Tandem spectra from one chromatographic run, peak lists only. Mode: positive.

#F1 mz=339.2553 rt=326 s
peaks <- data.frame(mz = c(97.968, 137.037, 138.035, 141.956, 151.039, 152.103, 169.979, 190.854, 194.130, 196.052, 202.074, 212.085, 230.097, 253.108, 261.045, 282.165, 285.182, 301.177, 303.150, 313.391, 321.154, 337.104, 337.224),
  intensity = c(42, 29, 28, 102, 31, 27, 28, 31, 31, 32, 29, 70, 22, 27, 27, 32, 28, 29, 28, 32, 27, 1000, 36))

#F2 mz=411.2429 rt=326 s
peaks <- data.frame(mz = c(91.055, 115.054, 125.096, 128.112, 161.968, 179.988, 189.138, 197.184, 211.179, 227.959, 239.155, 248.007, 285.155, 296.201, 324.000, 324.171, 341.247, 358.249, 361.262, 368.218, 371.203, 373.228, 373.689, 379.267, 389.206, 390.192, 409.200, 409.262),
  intensity = c(86, 70, 73, 70, 73, 86, 70, 76, 66, 66, 66, 79, 86, 66, 73, 73, 66, 63, 46, 50, 63, 119, 76, 66, 83, 83, 1000, 63))

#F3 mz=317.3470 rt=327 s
peaks <- data.frame(mz = c(95.090, 105.035, 106.037, 123.119, 125.130, 137.097, 141.128, 149.060, 149.131, 150.060, 151.070, 151.149, 153.130, 165.162, 173.133, 177.042, 179.145, 180.143, 183.136, 202.097, 209.156, 221.227, 228.178, 245.221, 279.234, 281.249, 299.261, 307.670),
  intensity = c(47, 187, 86, 49, 78, 78, 88, 1000, 49, 183, 51, 51, 49, 76, 55, 49, 80, 47, 84, 47, 49, 49, 55, 142, 76, 90, 90, 47))

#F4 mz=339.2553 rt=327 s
peaks <- data.frame(mz = c(97.972, 107.085, 108.017, 110.977, 116.964, 125.015, 159.968, 165.088, 169.974, 179.010, 196.049, 212.077, 213.086, 216.040, 223.101, 230.110, 231.176, 238.086, 277.148, 281.171, 301.073, 301.215, 309.182, 319.929, 337.105, 337.166, 337.204, 339.251),
  intensity = c(63, 46, 35, 41, 43, 43, 74, 39, 39, 39, 37, 50, 41, 37, 52, 39, 37, 37, 41, 57, 39, 37, 37, 44, 1000, 41, 43, 368))

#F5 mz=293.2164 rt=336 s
peaks <- data.frame(mz = c(95.045, 95.083, 105.031, 107.086, 117.994, 119.087, 125.097, 137.096, 141.093, 151.112, 152.113, 153.056, 155.058, 155.102, 160.121, 163.106, 165.129, 177.126, 211.988, 223.134, 245.091, 257.195, 266.016, 274.148, 275.202, 276.205, 277.210, 291.193),
  intensity = c(136, 136, 130, 247, 143, 130, 143, 389, 156, 1000, 286, 136, 149, 136, 143, 130, 253, 338, 143, 182, 175, 383, 149, 136, 351, 136, 305, 260))

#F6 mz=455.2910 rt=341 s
peaks <- data.frame(mz = c(107.052, 123.119, 125.017, 129.087, 147.119, 182.093, 184.921, 204.126, 252.132, 259.195, 263.147, 264.196, 266.111, 267.112, 277.178, 280.072, 289.198, 299.224, 310.168, 348.213, 374.282, 388.840, 395.043, 395.237, 401.304, 407.083, 417.169, 455.285),
  intensity = c(58, 64, 58, 58, 58, 82, 58, 67, 103, 58, 67, 88, 371, 103, 58, 64, 70, 70, 61, 76, 70, 70, 64, 61, 67, 70, 67, 1000))

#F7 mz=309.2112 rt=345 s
peaks <- data.frame(mz = c(107.050, 123.044, 124.050, 125.095, 133.102, 153.091, 155.107, 177.103, 179.106, 179.151, 181.113, 188.210, 193.122, 193.160, 194.125, 207.139, 215.057, 216.189, 249.161, 273.224, 274.194, 276.202, 291.195, 292.196, 292.227, 293.209, 293.362, 297.133),
  intensity = c(49, 140, 93, 42, 51, 57, 44, 53, 47, 51, 42, 47, 1000, 42, 142, 44, 55, 42, 42, 49, 42, 51, 167, 64, 42, 42, 55, 47))

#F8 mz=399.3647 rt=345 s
peaks <- data.frame(mz = c(135.082, 137.023, 145.040, 149.988, 161.094, 173.091, 189.114, 191.107, 192.117, 193.121, 209.118, 227.006, 279.081, 296.294, 297.298, 317.208, 325.189, 329.682, 350.189, 353.155, 363.047, 378.204, 397.204, 397.241),
  intensity = c(62, 98, 66, 66, 66, 79, 62, 59, 72, 62, 69, 66, 69, 1000, 167, 62, 69, 72, 66, 62, 75, 102, 49, 62))

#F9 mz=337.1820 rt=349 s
peaks <- data.frame(mz = c(107.035, 122.104, 180.145, 191.008, 224.133, 245.068, 245.132, 261.055, 297.068, 298.186, 314.879, 335.212, 337.177),
  intensity = c(137, 158, 137, 192, 144, 144, 151, 164, 110, 164, 130, 288, 1000))

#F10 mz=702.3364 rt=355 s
peaks <- data.frame(mz = c(105.033, 106.037, 107.039, 135.112, 163.076, 164.079, 171.109, 179.106, 181.102, 209.000, 233.124, 253.108, 343.155, 344.156, 358.144, 360.185, 365.136, 377.260, 429.230, 444.966, 501.316, 513.127, 528.257, 553.332, 573.125, 611.868, 617.339, 699.426),
  intensity = c(124, 34, 12, 12, 312, 65, 15, 13, 13, 16, 12, 13, 136, 50, 12, 29, 1000, 12, 14, 12, 12, 12, 12, 12, 12, 12, 14, 17))

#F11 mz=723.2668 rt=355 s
peaks <- data.frame(mz = c(119.085, 138.086, 163.071, 167.107, 196.094, 227.116, 227.152, 293.206, 309.046, 320.687, 322.227, 331.160, 339.215, 341.239, 365.061, 365.194, 368.878, 381.108, 382.112, 383.106, 385.265, 396.225, 401.247, 409.175, 449.979, 575.789, 591.354, 721.448),
  intensity = c(79, 86, 76, 72, 122, 90, 72, 68, 83, 76, 83, 72, 94, 76, 68, 76, 79, 719, 219, 140, 1000, 68, 76, 79, 79, 72, 90, 86))

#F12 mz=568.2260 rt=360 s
peaks <- data.frame(mz = c(105.036, 109.065, 118.942, 149.022, 149.060, 150.070, 153.091, 188.051, 193.085, 221.137, 281.174, 293.065, 295.067, 309.196, 334.672, 341.102, 342.111, 385.128, 416.800, 429.275, 472.211, 519.343, 535.313, 536.993, 546.503, 552.189, 553.354, 566.327),
  intensity = c(143, 73, 73, 80, 1000, 84, 70, 73, 745, 101, 70, 77, 87, 80, 84, 531, 164, 129, 94, 87, 84, 70, 73, 70, 91, 80, 119, 77))

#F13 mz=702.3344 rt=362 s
peaks <- data.frame(mz = c(105.034, 106.038, 163.076, 164.078, 343.154, 344.159, 345.158, 360.181, 361.185, 361.233, 365.137),
  intensity = c(124, 14, 276, 53, 132, 41, 17, 30, 18, 26, 1000))

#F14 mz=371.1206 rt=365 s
peaks <- data.frame(mz = c(91.053, 105.033, 106.039, 109.101, 116.964, 137.132, 150.980, 163.074, 164.078, 178.973, 191.007, 212.986, 225.006, 231.137, 232.060, 268.290, 275.004, 287.119, 291.152, 309.091, 313.054, 353.228, 353.272, 355.278, 368.149, 369.123, 369.176, 369.386),
  intensity = c(100, 1000, 83, 112, 87, 95, 95, 730, 174, 91, 87, 87, 95, 95, 100, 91, 87, 108, 79, 232, 87, 108, 95, 104, 158, 162, 137, 137))

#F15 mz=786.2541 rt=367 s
peaks <- data.frame(mz = c(91.053, 105.033, 119.081, 161.993, 163.075, 164.080, 171.101, 173.130, 197.015, 198.014, 221.036, 227.119, 237.047, 322.060, 399.116, 400.121, 444.097, 445.106, 447.084, 447.196, 462.104, 463.104, 465.101, 542.212, 552.757, 615.370, 663.315, 719.458),
  intensity = c(113, 147, 88, 97, 130, 80, 84, 105, 122, 88, 84, 88, 101, 143, 101, 84, 664, 147, 97, 92, 1000, 235, 88, 105, 97, 84, 97, 101))

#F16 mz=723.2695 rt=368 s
peaks <- data.frame(mz = c(105.033, 133.106, 147.121, 184.081, 205.141, 237.078, 278.029, 307.186, 310.148, 312.934, 365.138, 366.153, 380.752, 381.109, 382.116, 383.105, 384.111, 398.215, 517.347, 551.265, 705.433, 719.427, 720.403, 721.429),
  intensity = c(64, 80, 64, 61, 70, 61, 67, 70, 64, 64, 172, 73, 61, 1000, 306, 178, 89, 76, 64, 51, 70, 41, 70, 45))

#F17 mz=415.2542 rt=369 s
peaks <- data.frame(mz = c(76.059, 121.105, 135.077, 145.067, 150.980, 157.064, 161.096, 173.096, 174.094, 175.116, 177.116, 191.107, 191.142, 192.107, 193.113, 209.117, 230.020, 234.130, 265.179, 299.186, 308.149, 320.161, 329.267, 333.175, 355.098, 358.219, 385.195, 399.279),
  intensity = c(64, 95, 59, 118, 59, 106, 129, 216, 67, 53, 53, 1000, 84, 165, 104, 101, 56, 62, 625, 56, 115, 87, 62, 56, 56, 67, 62, 59))

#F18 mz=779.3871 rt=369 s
peaks <- data.frame(mz = c(123.080, 199.050, 213.128, 245.051, 265.183, 275.040, 312.098, 339.955, 364.189, 365.137, 366.139, 367.146, 405.212, 437.239, 453.237, 459.382, 463.294, 465.333, 468.749, 552.758, 574.383, 577.383, 594.220, 597.336, 616.742, 665.257, 699.479, 715.571),
  intensity = c(67, 63, 70, 63, 70, 90, 63, 63, 63, 1000, 183, 110, 67, 70, 77, 63, 70, 73, 80, 80, 77, 67, 70, 67, 63, 63, 63, 70))

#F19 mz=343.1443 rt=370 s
peaks <- data.frame(mz = c(105.033, 106.037, 141.114, 149.056, 163.075, 164.078, 167.179, 179.104, 231.055, 263.212, 275.123),
  intensity = c(438, 74, 37, 45, 1000, 198, 45, 39, 39, 39, 51))

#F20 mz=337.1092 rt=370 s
peaks <- data.frame(mz = c(124.087, 245.147, 251.116, 257.249, 335.223),
  intensity = c(1000, 821, 750, 679, 464))

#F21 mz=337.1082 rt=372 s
peaks <- data.frame(mz = c(194.907, 207.096, 275.113, 318.179, 319.176, 321.250, 335.126, 335.183, 335.219, 337.104),
  intensity = c(61, 58, 61, 58, 76, 64, 149, 70, 67, 1000))

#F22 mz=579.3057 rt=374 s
peaks <- data.frame(mz = c(111.044, 149.976, 213.154, 218.076, 265.144, 283.145, 301.101, 301.141, 302.140, 303.162, 310.894, 319.187, 335.229, 355.230, 387.305, 409.019, 479.289, 543.327, 560.404, 576.319, 577.334),
  intensity = c(71, 84, 71, 74, 77, 88, 77, 1000, 189, 67, 74, 67, 64, 77, 67, 67, 74, 51, 74, 54, 178))

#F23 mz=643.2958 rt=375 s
peaks <- data.frame(mz = c(99.043, 161.127, 185.132, 187.090, 189.105, 219.117, 231.173, 232.142, 245.104, 249.142, 272.196, 301.141, 308.110, 316.193, 365.058, 365.134, 366.140, 415.251, 470.731, 489.326, 510.776, 597.788, 623.407, 625.397, 640.366, 641.329, 641.390, 641.435),
  intensity = c(68, 68, 99, 79, 68, 68, 68, 72, 79, 79, 75, 72, 72, 79, 79, 1000, 168, 72, 79, 75, 75, 72, 72, 79, 82, 72, 72, 86))

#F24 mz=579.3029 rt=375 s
peaks <- data.frame(mz = c(105.068, 125.977, 181.113, 223.060, 230.929, 265.144, 299.193, 301.142, 302.139, 303.139, 333.150, 337.209, 355.286, 356.250, 361.189, 387.161, 399.335, 401.021, 474.253, 480.007, 515.256, 521.280, 543.398, 576.314, 577.324, 577.360, 579.310),
  intensity = c(60, 69, 66, 63, 60, 72, 60, 1000, 392, 75, 63, 47, 60, 60, 66, 72, 60, 63, 63, 66, 75, 60, 72, 69, 41, 60, 226))

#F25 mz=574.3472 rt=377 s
peaks <- data.frame(mz = c(109.104, 149.023, 150.028, 169.055, 205.087, 206.091, 227.128, 242.784, 272.051, 279.160, 280.162, 281.178, 291.149, 293.208, 297.206, 301.141, 301.187, 302.164, 365.144, 426.178, 539.303, 541.328, 545.030, 557.319, 568.309, 571.403, 572.169, 572.758),
  intensity = c(80, 1000, 284, 76, 532, 232, 132, 88, 80, 580, 64, 76, 76, 76, 136, 420, 88, 96, 76, 72, 56, 84, 76, 72, 80, 100, 76, 88))

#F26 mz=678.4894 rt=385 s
peaks <- data.frame(mz = c(107.089, 133.088, 155.987, 157.082, 167.107, 221.143, 239.145, 247.207, 265.164, 291.234, 298.241, 337.108, 338.703, 365.136, 366.140, 370.215, 400.205, 425.256, 435.332, 455.364, 470.329, 489.321, 534.297, 535.304, 613.345, 661.451, 663.462, 668.867),
  intensity = c(137, 125, 119, 131, 137, 173, 131, 196, 143, 226, 125, 167, 149, 1000, 191, 125, 167, 196, 143, 125, 143, 131, 125, 143, 125, 399, 137, 125))

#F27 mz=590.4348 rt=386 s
peaks <- data.frame(mz = c(110.105, 131.089, 133.087, 159.114, 163.114, 166.026, 177.111, 219.125, 221.135, 247.209, 248.201, 261.167, 265.164, 274.180, 283.171, 291.232, 294.159, 298.165, 315.178, 335.261, 412.371, 447.257, 448.255, 463.143, 573.402, 573.468, 574.402, 587.388),
  intensity = c(167, 182, 621, 159, 204, 167, 636, 159, 204, 265, 151, 174, 295, 159, 250, 462, 182, 159, 151, 204, 212, 197, 341, 174, 1000, 167, 507, 167))

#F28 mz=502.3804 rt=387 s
peaks <- data.frame(mz = c(105.066, 121.069, 127.150, 133.087, 165.092, 177.114, 183.101, 209.116, 247.209, 248.132, 253.147, 255.165, 265.173, 291.234, 292.238, 295.230, 329.141, 336.252, 359.207, 360.209, 361.214, 377.191, 387.227, 467.319, 485.347, 486.353, 487.348, 502.374),
  intensity = c(52, 90, 62, 102, 55, 121, 57, 90, 107, 52, 161, 55, 52, 142, 50, 55, 50, 57, 614, 109, 76, 50, 52, 59, 1000, 424, 152, 389))

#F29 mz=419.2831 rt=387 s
peaks <- data.frame(mz = c(105.031, 163.076, 179.109, 195.062, 214.122, 217.134, 235.171, 244.220, 279.177, 317.038, 339.241, 379.182, 400.344),
  intensity = c(771, 1000, 500, 459, 438, 521, 396, 542, 396, 438, 438, 396, 417))

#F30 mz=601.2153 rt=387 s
peaks <- data.frame(mz = c(136.124, 159.107, 164.080, 180.084, 199.165, 233.074, 251.204, 277.009, 281.911, 319.236, 320.231, 341.328, 362.676, 364.773, 381.085, 412.201, 426.163, 441.150, 494.444, 494.511, 494.745, 516.306, 585.245, 593.922, 596.029, 597.892, 598.378, 599.407),
  intensity = c(606, 636, 545, 606, 576, 757, 697, 576, 636, 1000, 636, 576, 636, 757, 606, 757, 788, 606, 606, 576, 576, 576, 606, 727, 576, 636, 636, 697))

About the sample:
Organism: Homo sapiens
MS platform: maXis
This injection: material: skin swab
Study: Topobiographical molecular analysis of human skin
